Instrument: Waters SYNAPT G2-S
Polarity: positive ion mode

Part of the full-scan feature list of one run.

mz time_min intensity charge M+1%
161.058 23.73 4.4e2 - -
850.740 23.74 4.5e2 1 54
281.143 23.74 4.4e2 - -
919.276 23.77 7.5e2 - -
463.085 23.77 4.0e2 - -
473.379 23.78 4.7e2 1 42
137.005 23.78 4.3e2 - -
810.714 23.78 4.0e2 - -
268.255 23.78 6.8e2 - -
946.274 23.78 4.3e2 - -
219.007 23.80 7.3e2 - -
920.779 23.80 4.6e2 - -
796.699 23.80 3.8e2 - -
263.050 23.80 7.3e2 - -
876.757 23.80 4.6e2 - -
973.268 23.80 4.5e2 - -
808.697 23.80 4.3e2 - -
921.281 23.83 4.5e2 - -
866.292 23.83 4.2e2 - -
147.044 23.87 4.5e2 - -
219.009 23.88 4.5e2 - -
161.048 23.89 7.5e2 - -
132.015 23.89 5.4e2 - -
444.158 23.89 4.3e2 - -
551.609 23.89 7.8e2 - -
343.283 23.89 7.7e2 - -
822.717 23.94 4.7e2 - -
550.597 23.94 4.6e2 - -
324.185 23.94 5.5e2 - -
132.013 23.94 4.6e2 - -
849.731 23.94 4.3e2 - -
868.284 23.94 4.3e2 - -
656.219 23.95 6.2e2 - -
668.234 23.95 5.1e2 - -
1133.307 23.95 4.5e2 - -
946.789 23.95 4.3e2 - -
182.186 23.95 4.2e2 - -
813.749 23.95 4.1e2 - -
947.774 23.95 4.4e2 - -
293.009 23.97 3.9e2 - -
813.244 23.97 3.9e2 - -
285.326 23.97 5.6e2 - -
840.741 23.97 3.9e2 1 86
867.271 23.98 4.3e2 - -
868.276 24.00 3.8e2 - -
973.279 24.01 5.6e2 - -
444.159 24.02 6.3e2 - -
921.273 24.02 4.3e2 - -
171.145 24.03 5.0e2 - -
850.742 24.04 4.8e2 - -
334.167 24.04 4.1e2 - -
217.044 24.04 6.7e2 - -
347.168 24.04 4.6e2 - -
946.777 24.06 7.7e2 - -
338.086 24.06 4.3e2 - -
1106.311 24.06 3.9e2 - -
161.048 24.06 5.1e2 - -
841.247 24.06 4.1e2 2 120
281.144 24.06 4.1e2 - -
836.724 24.06 4.1e2 - -
295.119 24.07 7.3e2 - -
808.696 24.07 4.4e2 - -
107.015 24.07 4.3e2 - -
347.171 24.07 3.9e2 - -
814.254 24.07 3.9e2 - -
361.349 24.07 6.1e2 - -
93.000 24.07 4.6e2 - -
473.379 24.08 4.3e2 1 50
848.731 24.08 4.2e2 - -
263.047 24.13 4.2e2 - -
920.274 24.13 5.1e2 - -
231.101 24.13 4.4e2 - -
354.156 24.13 4.1e2 - -
136.012 24.14 4.0e2 - -
551.604 24.15 7.6e2 - -
822.714 24.15 5.9e2 - -
178.057 24.15 5.3e2 - -
813.253 24.17 6.7e2 - -
920.283 24.17 4.8e2 - -
313.027 24.18 5.4e2 - -
233.077 24.18 4.7e2 - -
823.727 24.18 4.5e2 - -
838.741 24.18 4.6e2 - -
317.076 24.18 3.8e2 - -
263.051 24.19 7.0e2 - -
300.138 24.19 5.9e2 - -
212.181 24.21 4.4e2 - -
848.731 24.22 4.9e2 - -
919.283 24.22 5.5e2 - -
947.781 24.22 4.4e2 - -
813.750 24.24 4.4e2 - -
973.276 24.24 4.7e2 1 51
668.238 24.24 3.9e2 - -
947.277 24.24 5.3e2 1 34
794.684 24.24 4.3e2 - -
919.775 24.24 3.9e2 - -
851.747 24.28 3.9e2 - -
161.057 24.28 4.1e2 - -
156.959 24.28 6.6e2 - -
171.156 24.28 5.2e2 - -
338.162 24.29 5.9e2 - -
920.780 24.29 4.4e2 - -
814.749 24.29 4.4e2 - -
347.169 24.29 4.5e2 - -
136.009 24.30 6.3e2 - -
295.123 24.30 7.0e2 - -
371.312 24.30 6.4e2 - -
285.325 24.30 4.8e2 - -
161.048 24.31 4.6e2 - -
322.168 24.32 5.4e2 - -
813.252 24.32 5.2e2 - -
945.776 24.32 4.9e2 - -
665.561 24.32 3.8e2 - -
796.698 24.36 4.9e2 - -
132.014 24.36 4.5e2 - -
411.091 24.40 4.8e2 - -
371.316 24.40 4.0e2 - -
815.248 24.40 3.8e2 - -
343.283 24.44 6.0e2 - -
920.285 24.44 4.4e2 - -
237.057 24.45 5.6e2 - -
840.746 24.45 5.3e2 - -
304.289 24.45 4.0e2 - -
136.009 24.45 7.0e2 - -
444.156 24.45 5.2e2 - -
361.352 24.46 4.6e2 - -
1160.305 24.47 4.3e2 - -
463.086 24.48 4.5e2 - -
824.731 24.48 4.5e2 - -
182.185 24.48 4.6e2 - -
876.760 24.48 3.9e2 - -
176.070 24.52 6.3e2 - -
322.168 24.52 4.4e2 - -
281.143 24.52 4.3e2 - -
974.773 24.52 4.1e2 - -
813.753 24.52 3.8e2 - -
444.158 24.52 6.8e2 - -
947.777 24.52 4.5e2 2 84
920.285 24.52 4.5e2 - -
866.269 24.53 7.5e2 - -
839.744 24.53 4.6e2 - -
902.776 24.53 4.2e2 - -
161.048 24.55 6.6e2 - -
170.125 24.62 4.2e2 - -
1106.806 24.63 5.0e2 - -
133.062 24.63 4.2e2 - -
876.749 24.63 3.8e2 - -
975.282 24.63 4.0e2 - -
822.710 24.64 5.2e2 1 81
848.727 24.64 4.1e2 - -
217.044 24.65 7.1e2 - -
324.181 24.65 5.1e2 - -
361.352 24.65 4.3e2 - -
876.757 24.65 4.0e2 - -
841.248 24.66 4.1e2 - -
794.681 24.66 4.0e2 - -
867.284 24.69 5.8e2 - -
920.275 24.69 5.3e2 1 74
823.722 24.69 4.3e2 - -
473.378 24.69 6.3e2 - -
170.126 24.70 4.2e2 - -
1106.309 24.70 3.9e2 - -
814.243 24.70 7.1e2 1 62
668.232 24.71 7.3e2 - -
851.743 24.74 4.2e2 - -
176.070 24.79 5.2e2 - -
656.219 24.83 6.7e2 - -
169.142 24.83 5.9e2 - -
237.058 24.85 6.6e2 - -
353.093 24.86 4.9e2 - -
350.102 24.86 5.7e2 - -
824.728 24.86 4.4e2 - -
850.744 24.86 4.3e2 - -
212.180 24.88 4.4e2 - -
946.774 24.92 5.1e2 - -
822.711 24.93 4.1e2 - -
350.105 24.96 6.1e2 - -
